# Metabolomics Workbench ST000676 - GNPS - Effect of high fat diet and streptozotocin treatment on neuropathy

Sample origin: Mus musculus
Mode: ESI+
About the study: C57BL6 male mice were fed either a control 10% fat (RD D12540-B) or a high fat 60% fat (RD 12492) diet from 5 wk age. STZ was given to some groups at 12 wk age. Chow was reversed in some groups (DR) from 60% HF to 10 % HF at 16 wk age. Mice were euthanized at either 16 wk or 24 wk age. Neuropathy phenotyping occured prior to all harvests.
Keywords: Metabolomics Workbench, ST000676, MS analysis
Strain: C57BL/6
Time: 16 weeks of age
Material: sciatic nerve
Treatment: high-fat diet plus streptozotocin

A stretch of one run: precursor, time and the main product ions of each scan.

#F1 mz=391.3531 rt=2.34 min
mz,intensity
149.023,100
167.032,15
279.159,10
391.354,9

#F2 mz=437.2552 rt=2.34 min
mz,intensity
217.054,4
261.042,9
295.191,33
333.236,6
336.221,5
355.216,4
355.283,6
377.128,28
377.196,100
420.322,4

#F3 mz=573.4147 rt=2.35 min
mz,intensity
256.973,5
261.049,9
311.262,3
453.183,56
469.153,10
471.188,4
511.163,2
513.092,6
513.127,13
513.188,2
528.322,7
532.164,2
573.418,100

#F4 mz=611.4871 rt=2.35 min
mz,intensity
59.063,10
295.196,98
301.139,10
313.204,22
333.198,6
333.238,10
333.276,15
354.242,11
355.239,6
356.081,13
453.176,5
510.373,6
524.354,10
524.377,13
524.395,7
551.032,6
551.108,16
551.153,14
551.254,12
551.288,8
551.439,100
594.338,6

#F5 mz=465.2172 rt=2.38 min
mz,intensity
131.080,5
155.010,5
197.074,7
220.122,28
223.145,10
225.066,10
235.147,76
237.158,12
237.173,7
281.107,13
292.300,16
293.301,50
301.144,17
310.298,8
311.315,40
331.143,100
345.211,5
391.300,10
405.213,14
447.287,15
447.313,34
465.221,37

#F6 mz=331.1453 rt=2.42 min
mz,intensity
91.056,3
98.985,8
149.023,5
176.989,4
205.100,10
206.089,5
208.127,4
220.123,75
223.146,9
225.067,7
234.139,6
235.148,71
236.118,5
236.134,4
237.160,8
251.149,16
281.111,6
282.250,4
313.138,11
314.145,8
314.277,4
331.146,100

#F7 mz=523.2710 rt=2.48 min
mz,intensity
59.063,10
184.074,4
185.079,1
235.147,2
327.206,1
331.142,1
403.213,13
421.218,1
436.172,2
436.383,1
461.206,1
463.178,1
463.206,2
463.227,1
463.243,1
463.279,1
465.220,1
479.248,1
505.327,1
506.246,1
521.608,2
523.271,100

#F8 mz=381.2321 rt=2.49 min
mz,intensity
102.130,20
103.133,12
321.210,100
363.289,4
363.308,5
381.236,21

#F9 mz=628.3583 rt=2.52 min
mz,intensity
104.109,3
177.109,4
184.076,7
220.039,4
341.298,3
415.250,15
415.282,3
465.218,3
465.237,17
487.283,34
544.342,49
546.353,69
546.399,5
568.282,4
568.330,7
592.335,3
592.348,8
610.315,5
610.357,6
610.376,10
611.473,7
628.367,100

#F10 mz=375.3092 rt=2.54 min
mz,intensity
256.968,6
315.228,14
357.305,100
375.310,51

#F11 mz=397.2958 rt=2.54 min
mz,intensity
59.061,1
70.066,4
71.077,1
113.062,1
119.083,9
129.066,1
133.065,2
135.079,2
207.093,1
263.132,5
296.193,2
309.294,2
309.305,1
310.302,1
311.314,2
315.216,1
315.233,2
337.184,1
340.340,4
354.347,3
354.368,3
397.294,100

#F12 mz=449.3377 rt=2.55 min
mz,intensity
59.062,34
149.023,3
171.143,4
309.205,3
393.068,8
449.339,100

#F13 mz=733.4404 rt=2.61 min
mz,intensity
59.062,2
97.076,8
184.073,1
548.336,1
550.429,1
637.319,1
659.286,1
674.399,2
675.246,1
733.441,100

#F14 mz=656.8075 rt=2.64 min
mz,intensity
525.180,5
527.187,8
581.242,20
582.246,10
583.247,36
637.306,59
638.309,4
639.311,100
640.311,10
654.331,10
656.805,25

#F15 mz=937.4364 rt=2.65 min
mz,intensity
301.141,33
659.287,83
937.442,100

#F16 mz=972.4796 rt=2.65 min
mz,intensity
581.243,12
637.304,100
638.309,8
654.331,39
972.481,33

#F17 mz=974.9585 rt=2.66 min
mz,intensity
581.239,12
637.306,100
638.307,13
639.310,5
654.328,25
659.285,70
660.287,4
966.448,5
974.958,97

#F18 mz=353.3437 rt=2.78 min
mz,intensity
74.098,12
75.101,3
109.102,3
137.133,3
193.195,2
270.104,2
308.295,46
321.281,2
336.324,13
353.348,100

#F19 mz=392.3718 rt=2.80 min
mz,intensity
149.023,100
150.026,41
167.031,11
168.036,8
205.086,5
271.940,6
279.159,12
280.165,6
392.372,39

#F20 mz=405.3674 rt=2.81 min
mz,intensity
59.063,21
106.072,2
149.028,1
164.919,1
197.122,1
240.952,2
244.893,1
262.985,1
283.016,2
299.901,2
323.232,3
326.919,1
344.978,1
344.989,3
364.170,2
370.271,6
370.305,3
387.317,7
387.348,1
388.185,2
388.282,1
405.368,100

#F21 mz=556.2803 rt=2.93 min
mz,intensity
159.079,12
231.077,4
373.101,7
483.196,8
539.254,100
556.278,18

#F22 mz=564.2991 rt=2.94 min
mz,intensity
443.224,43
461.232,9
504.273,100
564.300,43

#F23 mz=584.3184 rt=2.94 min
mz,intensity
159.079,13
175.014,4
231.080,5
483.186,6
483.215,3
539.256,64
584.312,100

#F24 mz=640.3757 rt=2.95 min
mz,intensity
101.113,2
102.129,16
164.003,1
499.375,1
517.389,1
519.158,1
539.246,1
539.270,1
580.198,1
597.345,4
597.367,1
622.391,1
640.375,100

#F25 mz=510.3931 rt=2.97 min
mz,intensity
104.107,3
167.979,4
184.072,7
283.175,2
449.240,27
492.352,3
493.407,3
510.387,100

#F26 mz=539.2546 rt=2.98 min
mz,intensity
104.106,1
107.050,3
131.053,1
131.087,2
141.069,1
159.080,21
175.015,6
184.073,5
185.079,2
231.077,5
253.122,3
261.110,2
483.195,8
521.369,4
539.255,100

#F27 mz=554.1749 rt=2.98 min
mz,intensity
207.032,8
223.063,26
266.999,17
281.051,16
297.083,7
355.071,61
371.100,100
420.186,8
537.145,10
554.176,32

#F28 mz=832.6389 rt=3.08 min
mz,intensity
301.142,3
302.143,2
313.311,1
553.253,11
554.259,19
659.602,1
815.606,7
832.634,100

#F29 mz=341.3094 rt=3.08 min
mz,intensity
59.063,100
85.067,17
152.059,24
158.897,7
165.072,13
167.088,7
185.091,5
217.202,5
229.042,8
247.055,9
265.069,15
285.282,6
296.288,28
296.954,6
301.136,22
323.217,38
324.316,6
341.305,89

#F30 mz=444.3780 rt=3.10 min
mz,intensity
59.062,28
185.110,1
310.206,1
310.219,4
323.223,3
324.229,8
363.278,2
383.252,1
384.249,2
384.271,3
409.366,3
444.379,100

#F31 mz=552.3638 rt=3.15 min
mz,intensity
119.085,32
184.072,67
415.253,5
476.224,6
494.258,7
534.388,7
535.342,100
550.619,12
552.357,42

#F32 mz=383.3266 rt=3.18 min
mz,intensity
301.142,24
323.226,100
383.327,99

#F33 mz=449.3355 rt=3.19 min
mz,intensity
59.063,22
104.992,7
367.284,100
389.263,25
449.341,85

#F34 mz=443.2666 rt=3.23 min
mz,intensity
309.210,43
323.226,100
383.248,28
443.261,85

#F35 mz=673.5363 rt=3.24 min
mz,intensity
329.242,100
367.281,19
389.261,6
673.534,74

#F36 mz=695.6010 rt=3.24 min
mz,intensity
350.303,6
351.307,100
695.597,40

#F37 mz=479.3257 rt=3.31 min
mz,intensity
59.063,19
88.113,20
89.116,6
149.023,1
301.155,2
309.206,2
323.224,1
329.242,1
391.290,2
419.217,1
419.231,1
419.320,1
420.318,1
435.268,1
443.279,2
462.381,1
479.324,100

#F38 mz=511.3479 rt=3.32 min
mz,intensity
59.063,9
104.106,1
184.070,4
233.071,2
293.189,5
311.205,1
325.205,3
344.232,2
368.282,2
369.341,1
370.340,10
429.249,1
444.206,3
451.256,1
451.287,2
476.220,6
476.241,2
493.352,3
494.227,3
494.254,1
494.428,1
511.355,100

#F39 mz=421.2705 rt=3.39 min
mz,intensity
59.063,6
113.001,16
154.930,3
169.024,73
256.969,8
256.988,3
257.009,5
300.994,7
338.967,11
339.215,4
361.147,17
368.331,10
371.294,3
386.341,33
403.317,3
404.350,10
421.270,100

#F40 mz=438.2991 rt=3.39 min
mz,intensity
113.000,10
169.026,64
378.129,10
393.284,6
421.269,100
421.357,4
438.297,31

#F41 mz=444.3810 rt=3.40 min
mz,intensity
59.062,28
88.112,3
109.100,2
185.106,2
185.118,5
297.242,2
310.224,3
323.227,8
324.230,17
363.290,2
377.307,3
384.241,5
386.326,3
391.368,3
395.334,3
395.369,2
399.254,5
409.382,7
427.250,2
427.291,6
427.385,7
444.379,100

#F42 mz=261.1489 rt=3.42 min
mz,intensity
56.968,5
98.976,100
99.977,22
100.076,7
116.985,10
140.000,32
141.007,19
158.988,9
159.005,12
159.033,20
160.036,23
160.049,6
175.925,6
180.977,9
200.061,10
201.060,10
220.051,21
226.153,7
244.157,7

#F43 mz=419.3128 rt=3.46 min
mz,intensity
57.074,7
59.063,7
71.085,5
85.102,4
116.051,12
149.024,40
198.914,4
265.264,9
293.174,10
301.144,12
356.884,6
358.951,14
384.320,20
384.354,4
401.345,7
402.341,100

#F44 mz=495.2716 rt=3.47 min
mz,intensity
413.265,100
477.235,4

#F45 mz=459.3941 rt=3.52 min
mz,intensity
59.062,18
69.046,2
88.113,3
296.952,2
301.142,42
316.184,6
338.250,2
442.315,4
442.415,2
459.392,100

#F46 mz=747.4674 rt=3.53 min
mz,intensity
177.089,12
178.096,5
276.106,6
456.215,7
506.196,31
544.241,8
562.257,36
606.542,5
606.561,9
618.315,100
649.523,15
649.553,5
674.374,46
674.415,9
730.450,14
730.542,4

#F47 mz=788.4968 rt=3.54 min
mz,intensity
59.063,4
184.073,33
603.534,100

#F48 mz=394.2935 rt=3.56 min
mz,intensity
71.087,3
116.144,12
133.084,4
149.023,39
150.025,47
151.029,55
152.029,18
168.035,5
169.039,8
170.037,3
195.126,9
263.157,6
264.153,4
280.158,6
281.161,10
282.165,7
359.181,3
359.295,3
377.218,5
377.271,4
377.332,25
394.298,100

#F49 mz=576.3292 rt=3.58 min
mz,intensity
119.085,18
133.066,7
149.021,5
235.143,5
280.160,5
307.120,4
397.202,16
531.275,83
531.312,4
559.295,4
576.335,100

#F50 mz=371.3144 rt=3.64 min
mz,intensity
59.064,37
71.089,4
101.062,11
111.045,16
129.053,51
147.066,18
241.180,17
259.181,12
259.195,7
267.007,4
268.977,33
312.220,4
312.296,30
322.287,7
326.005,6
353.086,7
353.241,6
354.298,9
354.335,18
354.354,9
354.384,6
371.319,100

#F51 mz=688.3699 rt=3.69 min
mz,intensity
105.072,5
149.024,11
151.023,6
205.088,5
279.156,10
280.160,4
285.171,6
391.288,7
391.308,5
392.290,14
393.289,21
395.203,5
411.193,6
431.219,14
431.241,5
511.261,8
549.265,37
551.275,27
551.297,15
671.336,41
671.361,24
688.365,100

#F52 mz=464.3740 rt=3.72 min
mz,intensity
74.097,56
86.098,4
124.999,8
181.028,11
423.323,18
447.286,100

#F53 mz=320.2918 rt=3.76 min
mz,intensity
88.110,1
111.079,1
153.129,10
200.059,1
200.962,3
285.142,3
285.168,7
320.294,100

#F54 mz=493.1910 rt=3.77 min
mz,intensity
102.128,19
103.089,4
103.131,4
117.011,13
391.275,1
433.267,1
463.174,25
493.188,100

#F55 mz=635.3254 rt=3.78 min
mz,intensity
163.111,2
219.175,3
223.055,1
241.198,1
271.204,1
279.115,2
335.183,1
361.095,3
467.140,7
523.200,12
579.263,21
618.425,1
635.324,100

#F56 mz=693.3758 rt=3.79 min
mz,intensity
59.063,3
301.142,4
302.143,4
303.145,2
413.261,7
414.268,18
415.274,14
578.520,9
633.174,1
633.318,1
693.380,100

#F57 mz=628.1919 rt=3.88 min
mz,intensity
207.032,5
223.063,22
266.999,15
281.051,16
297.082,7
341.018,15
355.070,82
371.101,100
429.088,13
445.120,29
593.159,8
611.170,6
628.194,90

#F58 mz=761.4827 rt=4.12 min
mz,intensity
179.106,3
219.174,67
688.398,3
744.460,10
761.484,100

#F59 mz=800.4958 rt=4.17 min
mz,intensity
59.065,4
113.137,2
149.022,11
150.025,4
184.069,2
261.150,4
262.159,2
279.156,4
391.282,27
392.289,48
393.293,29
409.304,3
409.335,4
410.335,3
413.271,6
414.266,4
685.622,8
782.545,8
800.493,100

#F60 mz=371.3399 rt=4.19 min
mz,intensity
59.063,8
71.087,5
83.052,5
101.059,20
111.044,34
129.054,100
147.064,29
241.179,28
259.190,35
326.343,7
